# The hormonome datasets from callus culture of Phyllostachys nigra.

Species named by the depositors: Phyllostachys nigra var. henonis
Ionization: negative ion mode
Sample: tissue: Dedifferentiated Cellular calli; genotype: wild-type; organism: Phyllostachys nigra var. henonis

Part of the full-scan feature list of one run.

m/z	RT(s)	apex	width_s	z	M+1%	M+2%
289.152	362	8.4e3	2	-	-	-
291.008	365	1.6e3	2	-	-	-
291.091	367	2.0e5	5	-	-	-
289.024	368	2.3e3	4	-	-	-
291.181	369	1.2e5	4	-	-	-
291.172	369	2.8e4	3	-	-	-
289.166	369	1.7e6	3	-	-	-
289.179	373	2.4e3	2	-	-	-
291.128	380	1.1e4	9	-	-	-
291.164	380	5.5e3	4	-	-	-
291.063	381	3.8e3	5	-	-	-
289.113	381	1.6e5	5	-	-	-
289.076	383	1.3e4	9	-	-	-
291.181	384	1.3e5	7	-	-	-
289.120	386	2.7e4	6	-	-	-
291.091	388	1.1e6	5	-	-	-
291.145	388	1.5e5	8	-	-	-
289.166	388	2.1e6	6	-	-	-
291.123	392	1.4e3	7	-	-	-
289.104	393	5.1e3	5	-	-	-
291.161	394	2.1e3	9	-	-	-
290.988	395	1.7e3	11	-	-	-
289.140	395	3.4e3	2	-	-	-
289.112	395	2.5e3	3	-	-	-
291.172	397	2.0e4	6	-	-	-
289.166	398	1.2e6	8	-	-	-
289.076	399	1.1e4	7	-	-	-
291.182	402	1.3e5	9	-	-	-
289.130	402	3.6e5	5	-	-	-
291.091	402	1.1e5	8	-	-	-
291.099	403	1.6e4	12	-	-	-
291.118	405	3.4e3	4	-	-	-
291.096	412	6.7e5	5	-	-	-
289.130	413	5.3e5	5	-	-	-
291.063	414	2.8e4	4	-	-	-
289.187	414	4.0e3	2	-	-	-
291.128	416	2.4e3	5	-	-	-
289.105	416	8.1e3	5	-	-	-
289.049	418	2.7e3	7	-	-	-
291.160	418	2.0e3	4	-	-	-
291.072	421	5.3e3	10	-	-	-
289.166	422	2.0e6	8	-	-	-
291.171	423	3.4e4	7	-	-	-
289.110	424	5.8e3	4	-	-	-
291.109	425	4.4e4	9	-	-	-
289.092	426	6.6e5	5	-	-	-
290.988	427	1.4e3	6	-	-	-
291.195	428	2.1e3	3	-	-	-
291.160	428	2.0e3	3	-	-	-
289.084	430	2.2e4	6	-	-	-
291.091	431	1.7e5	8	-	-	-
291.145	432	4.0e5	5	-	-	-
291.181	432	1.3e5	16	-	-	-
289.012	433	8.3e3	18	-	-	-
289.166	435	3.0e6	5	-	-	-
291.171	436	5.0e4	4	-	-	-
289.069	439	7.5e3	4	-	-	-
289.103	439	5.7e3	4	-	-	-
289.049	439	2.0e3	7	-	-	-
291.161	439	2.7e3	3	-	-	-
291.009	439	1.6e3	3	-	-	-
291.073	440	2.3e3	2	-	-	-
289.084	441	4.3e4	5	-	-	-
289.062	443	1.6e4	23	-	-	-
291.099	443	8.7e4	5	-	-	-
289.120	443	1.4e4	9	-	-	-
289.112	444	2.2e3	6	-	-	-
290.987	446	1.0e3	2	-	-	-
291.124	449	1.4e3	2	-	-	-
140.983	452	8.5e2	3	-	-	-
137.044	452	8.0e3	5	-	-	-
137.049	452	4.5e3	5	-	-	-
137.052	453	3.2e3	4	-	-	-
137.036	453	2.8e3	4	-	-	-
137.097	453	1.1e3	3	-	-	-
140.986	454	2.8e4	3	-	-	-
141.056	454	2.0e4	9	-	-	-
141.050	454	4.6e3	4	-	-	-
141.092	454	1.2e4	7	-	-	-
136.991	455	1.7e3	5	-	-	-
141.017	456	3.7e4	48	-	-	-
137.036	457	3.6e3	5	-	-	-
140.986	457	3.8e4	4	-	-	-
137.004	457	2.0e3	23	-	-	-
141.067	459	4.6e2	2	-	-	-
137.020	460	1.6e4	6	-	-	-
136.991	460	2.1e3	28	-	-	-
137.036	462	3.5e3	4	-	-	-
137.036	464	3.3e3	2	-	-	-
140.986	464	3.5e4	4	-	-	-
137.036	465	3.2e3	4	-	-	-
137.097	465	1.4e3	7	-	-	-
137.020	466	2.5e3	3	-	-	-
137.061	467	3.0e3	17	-	-	-
140.986	467	3.4e4	4	-	-	-
137.030	469	1.2e3	4	-	-	-
137.029	470	6.2e2	4	-	-	-
140.986	472	3.5e4	2	-	-	-
141.050	472	3.0e4	6	-	-	-
141.031	472	4.4e3	30	-	-	-
137.061	472	4.2e3	6	-	-	-
137.044	472	1.3e3	7	-	-	-
137.036	475	3.1e3	6	-	-	-
136.999	475	1.4e3	27	-	-	-
136.974	476	1.4e3	5	-	-	-
140.986	478	3.5e4	12	-	-	-
141.044	480	6.1e3	5	-	-	-
141.050	481	7.8e5	6	-	-	-
137.061	482	1.0e4	5	-	-	-
141.044	483	4.8e3	3	-	-	-
137.044	483	1.5e3	9	-	-	-
141.031	484	4.3e3	30	-	-	-
141.070	484	1.6e3	3	-	-	-
137.019	485	1.5e3	2	-	-	-
137.024	486	2.1e5	16	-	-	-
141.092	490	1.3e4	17	-	-	-
140.986	491	3.8e4	5	-	-	-
137.004	492	1.7e3	9	-	-	-
137.036	492	3.5e3	19	-	-	-
137.044	494	1.7e3	16	-	-	-
137.061	494	3.9e3	5	-	-	-
137.019	496	4.2e2	2	-	-	-
137.097	496	2.7e3	4	-	-	-
141.056	502	3.0e4	9	-	-	-
141.002	504	6.6e3	9	-	-	-
137.097	504	6.0e2	3	-	-	-
140.986	505	3.4e4	9	-	-	-
140.994	506	6.3e2	2	-	-	-
137.049	508	2.0e3	5	-	-	-
140.986	510	3.5e4	4	-	-	-
137.052	510	1.1e3	7	-	-	-
137.036	511	3.2e3	3	-	-	-
140.986	512	3.9e4	2	-	-	-
137.004	512	1.2e3	8	-	-	-
141.050	513	6.2e3	10	-	-	-
137.036	514	3.2e3	10	-	-	-
141.019	514	1.8e4	63	-	-	-
137.097	514	1.1e3	4	-	-	-
137.051	515	3.0e2	2	-	-	-
141.038	517	5.2e3	5	-	-	-
141.092	517	1.8e4	7	-	-	-
140.986	519	3.4e4	2	-	-	-
136.999	520	1.3e3	21	-	-	-
141.056	521	1.2e4	7	-	-	-
347.118	523	2.5e4	4	-	-	-
349.143	524	1.0e4	3	-	-	-
349.133	524	7.8e3	5	-	-	-
347.099	525	7.6e3	8	-	-	-
349.105	528	3.1e4	8	-	-	-
347.172	528	2.4e5	5	-	-	-
349.224	528	3.3e4	9	-	-	-
349.187	529	1.3e5	5	-	-	-
349.177	530	4.3e4	4	-	-	-
349.133	531	1.0e4	3	-	-	-
347.162	531	6.5e4	5	-	-	-
349.151	532	4.5e5	8	-	-	-
347.078	536	4.8e3	8	-	-	-
347.227	539	3.0e3	4	-	-	-
349.069	540	1.8e3	3	-	-	-
347.191	542	4.4e4	4	-	-	-
349.163	543	2.0e6	4	-	-	-
346.995	544	8.9e4	47	-	-	-
349.224	545	4.6e4	7	-	-	-
347.227	545	4.0e3	4	-	-	-
347.117	546	5.2e3	7	-	-	-
349.213	547	2.3e3	3	-	-	-
347.054	549	2.2e3	3	-	-	-
349.094	553	3.0e5	4	-	-	-
349.187	553	2.5e5	6	-	-	-
347.227	554	5.1e3	5	-	-	-
349.105	555	1.8e4	11	-	-	-
346.962	558	6.6e3	5	-	-	-
347.145	559	5.0e3	12	-	-	-
347.198	561	5.4e3	5	-	-	-
349.162	562	5.1e3	6	-	-	-
347.126	563	1.7e5	9	-	-	-
347.135	564	5.6e5	4	-	-	-
349.141	565	2.7e4	6	-	-	-
347.145	568	2.1e3	3	-	-	-
349.162	569	1.4e3	3	-	-	-
179.108	572	2.0e3	23	-	-	-
179.046	572	1.9e3	7	-	-	-
179.083	576	1.9e3	5	-	-	-
174.122	576	8.7e2	2	-	-	-
179.088	578	6.1e4	5	-	-	-
179.014	579	2.6e4	63	-	-	-
179.119	582	1.4e4	4	-	-	-
179.091	584	1.7e3	5	-	-	-
179.046	590	2.8e3	9	-	-	-
174.085	590	1.1e5	5	-	-	-
174.122	593	1.0e4	5	-	-	-
179.056	593	5.5e3	119	-	-	-
174.097	595	1.6e3	5	-	-	-
174.097	602	4.7e2	3	-	-	-
179.083	602	2.0e3	11	-	-	-
179.035	605	1.5e5	7	-	-	-
179.048	607	3.5e4	6	-	-	-
174.041	610	2.3e3	105	-	-	-
179.010	613	1.1e4	46	-	-	-
179.002	613	3.4e3	5	-	-	-
179.119	617	2.2e4	5	-	-	-
174.020	618	2.0e3	74	-	-	-
174.097	619	2.0e3	8	-	-	-
174.049	620	1.9e3	6	-	-	-
174.122	623	6.3e3	6	-	-	-
179.072	626	4.2e4	8	-	-	-
179.079	634	2.4e3	2	-	-	-
179.088	636	5.9e5	6	-	-	-
174.085	638	6.0e4	6	-	-	-
179.030	642	5.6e2	3	-	-	-
174.049	642	1.3e3	6	-	-	-
174.056	644	1.2e4	6	-	-	-
178.978	647	2.2e4	13	-	-	-
179.083	652	9.0e2	8	-	-	-
174.077	652	6.5e2	4	-	-	-
174.077	657	6.9e2	2	-	-	-
179.061	659	1.6e3	7	-	-	-
174.110	660	3.2e3	5	-	-	-
179.072	661	4.1e5	7	-	-	-
174.122	663	2.0e4	5	-	-	-
174.056	664	3.1e3	11	-	-	-
174.085	666	2.7e4	10	-	-	-
179.108	667	1.5e3	13	-	-	-
174.078	670	4.8e3	6	-	-	-
179.062	671	2.3e3	3	-	-	-
179.072	673	3.8e5	6	-	-	-
174.122	673	2.1e4	10	-	-	-
174.056	674	3.4e3	24	-	-	-
178.978	674	2.3e4	30	-	-	-
174.092	675	1.1e3	3	-	-	-
179.082	678	1.2e3	4	-	-	-
173.995	679	9.3e2	3	-	-	-
179.026	680	1.5e3	2	-	-	-
179.026	681	3.8e3	4	-	-	-
179.035	684	8.5e5	6	-	-	-
179.045	685	3.9e3	5	-	-	-
178.999	686	4.5e3	119	-	-	-
179.083	687	1.1e3	5	-	-	-
174.049	688	1.4e3	3	-	-	-
269.124	691	3.4e3	7	-	-	-
269.140	693	2.1e5	9	-	-	-
269.249	695	1.6e3	3	-	-	-
269.067	700	2.8e3	19	-	-	-
263.093	700	2.9e4	8	-	-	-
263.035	703	3.5e3	14	-	-	-
269.115	706	2.0e3	14	-	-	-
262.993	706	7.6e2	3	-	-	-
263.140	709	3.4e3	8	-	-	-
269.059	711	2.3e3	5	-	-	-
269.159	712	1.4e3	5	-	-	-
263.042	719	1.4e3	5	-	-	-
269.167	724	1.1e4	5	-	-	-
269.151	724	1.4e3	2	-	-	-
269.249	726	1.9e3	16	-	-	-
269.078	726	1.7e3	4	-	-	-
269.094	728	1.0e4	4	-	-	-
269.115	728	4.2e3	6	-	-	-
263.129	729	7.4e4	5	-	-	-
269.249	729	1.7e3	3	-	-	-
263.113	731	1.1e4	5	-	-	-
263.140	731	4.3e3	5	-	-	-
269.103	732	2.6e5	5	-	-	-
269.159	734	1.7e3	3	-	-	-
269.116	735	1.7e3	3	-	-	-
269.176	737	1.9e4	5	-	-	-
269.088	737	6.1e3	14	-	-	-
263.041	738	1.6e3	6	-	-	-
263.142	738	1.1e3	2	-	-	-
269.123	739	4.1e3	6	-	-	-
269.023	739	2.0e3	4	-	-	-
269.129	739	1.3e3	2	-	-	-
263.150	740	5.2e4	5	-	-	-
269.059	740	2.0e3	5	-	-	-
269.093	743	5.1e4	5	-	-	-
263.035	744	1.6e3	2	-	-	-
269.159	745	2.9e4	4	-	-	-
269.046	745	4.7e3	6	-	-	-
263.104	747	1.2e6	5	-	-	-
268.980	748	1.3e3	5	-	-	-
269.151	749	8.7e3	5	-	-	-
263.139	750	4.8e3	6	-	-	-
262.976	750	2.6e3	29	-	-	-
269.249	751	1.7e3	4	-	-	-
269.059	753	1.5e3	7	-	-	-
269.115	755	1.6e3	12	-	-	-
269.006	755	1.3e3	4	-	-	-
263.093	757	4.8e5	5	-	-	-
269.124	759	1.7e3	2	-	-	-
269.249	759	1.3e3	4	-	-	-
269.082	759	1.2e3	2	-	-	-
263.035	759	1.3e3	6	-	-	-
263.069	760	3.0e3	6	-	-	-
263.113	760	2.7e3	19	-	-	-
269.059	762	2.0e3	4	-	-	-
269.150	762	8.2e3	10	-	-	-
269.046	765	2.0e3	5	-	-	-
269.025	765	8.8e2	3	-	-	-
263.035	766	1.5e3	2	-	-	-
269.158	767	1.3e3	7	-	-	-
263.150	768	8.8e3	6	-	-	-
269.124	768	1.6e3	3	-	-	-
269.005	769	1.2e3	2	-	-	-
269.212	770	7.1e3	179	-	-	-
263.041	771	1.8e3	3	-	-	-
263.129	773	5.6e4	4	-	-	-
269.068	773	2.5e3	7	-	-	-
269.176	775	5.9e4	5	-	-	-
263.077	776	7.7e3	88	-	-	-
263.041	776	1.4e3	2	-	-	-
262.976	777	1.4e3	8	-	-	-
269.130	778	9.3e3	4	-	-	-
269.103	779	5.3e4	7	-	-	-
263.041	780	1.7e3	6	-	-	-
269.140	781	2.1e5	7	-	-	-
263.177	783	2.3e3	5	-	-	-
269.167	784	1.2e6	5	-	-	-
269.175	787	3.8e4	8	-	-	-
263.129	787	7.5e5	5	-	-	-
269.046	788	3.7e3	5	-	-	-
269.115	789	1.4e3	4	-	-	-
263.025	791	4.6e3	4	-	-	-
268.999	797	5.7e4	6	-	-	-
263.140	798	2.1e3	16	-	-	-
269.123	799	5.1e3	11	-	-	-
262.976	800	1.0e3	6	-	-	-
263.035	802	1.4e3	3	-	-	-
269.176	803	3.3e4	5	-	-	-
269.159	805	2.9e4	7	-	-	-
263.041	809	1.8e3	7	-	-	-
268.999	812	2.7e4	5	-	-	-
269.088	812	1.2e4	84	-	-	-
263.140	814	1.3e3	4	-	-	-
269.249	814	1.9e3	5	-	-	-
269.151	815	1.7e3	5	-	-	-
263.035	815	1.6e3	3	-	-	-
269.124	815	1.4e3	2	-	-	-
263.069	816	2.1e3	37	-	-	-
262.976	819	1.4e3	2	-	-	-
269.115	819	3.7e3	12	-	-	-
269.025	820	1.2e3	2	-	-	-
263.035	821	9.7e2	2	-	-	-
269.067	821	2.1e3	5	-	-	-
269.123	822	2.1e3	11	-	-	-
269.151	822	1.6e3	4	-	-	-
262.988	823	9.7e3	6	-	-	-
263.149	825	5.2e3	10	-	-	-
269.006	827	1.4e3	3	-	-	-
263.035	828	1.6e3	6	-	-	-
269.082	832	5.3e4	5	-	-	-
269.176	833	2.7e4	11	-	-	-
269.115	838	4.1e3	12	-	-	-
269.123	838	3.0e3	9	-	-	-
269.006	838	1.4e3	3	-	-	-
269.059	839	2.6e3	6	-	-	-
263.069	843	1.5e3	11	-	-	-
263.140	844	3.0e3	6	-	-	-
268.999	845	1.1e4	6	-	-	-
263.041	847	1.8e3	6	-	-	-
263.087	849	2.2e3	4	-	-	-
269.115	850	1.1e3	3	-	-	-
269.249	851	1.3e3	7	-	-	-
269.123	852	8.9e2	2	-	-	-
268.980	852	1.9e3	5	-	-	-
269.082	853	9.4e2	2	-	-	-
263.056	853	1.9e3	5	-	-	-
263.068	854	1.5e3	4	-	-	-
269.176	856	2.3e5	6	-	-	-
269.067	858	1.8e3	24	-	-	-
269.006	858	1.2e3	6	-	-	-
263.104	859	2.4e4	7	-	-	-
269.249	861	1.2e3	4	-	-	-
269.017	861	2.3e3	4	-	-	-
268.999	862	1.1e3	4	-	-	-
262.976	862	8.0e2	4	-	-	-
263.006	866	2.3e4	5	-	-	-
269.123	866	1.2e3	4	-	-	-
268.999	867	2.4e3	6	-	-	-
263.140	868	5.8e3	6	-	-	-
263.056	868	1.9e3	2	-	-	-
262.934	869	1.2e3	6	-	-	-
269.067	870	1.9e3	5	-	-	-
214.182	871	9.2e2	2	-	-	-
209.072	872	1.2e3	2	-	-	-
209.155	872	9.0e2	3	-	-	-
214.072	872	1.2e3	2	-	-	-
214.063	874	1.7e3	5	-	-	-
209.021	874	5.6e2	2	-	-	-
214.117	877	1.7e5	5	-	-	-
209.077	880	2.5e3	6	-	-	-
209.057	881	1.5e3	14	-	-	-
214.145	882	2.3e6	6	-	-	-
209.155	883	8.5e2	4	-	-	-
209.067	884	1.1e4	149	-	-	-
214.063	887	1.6e3	3	-	-	-
214.003	891	1.6e3	9	-	-	-
214.063	893	1.6e3	5	-	-	-
209.102	894	8.2e4	6	-	-	-
214.109	897	6.9e4	7	-	-	-
209.155	898	7.9e2	6	-	-	-
214.063	900	1.4e3	3	-	-	-
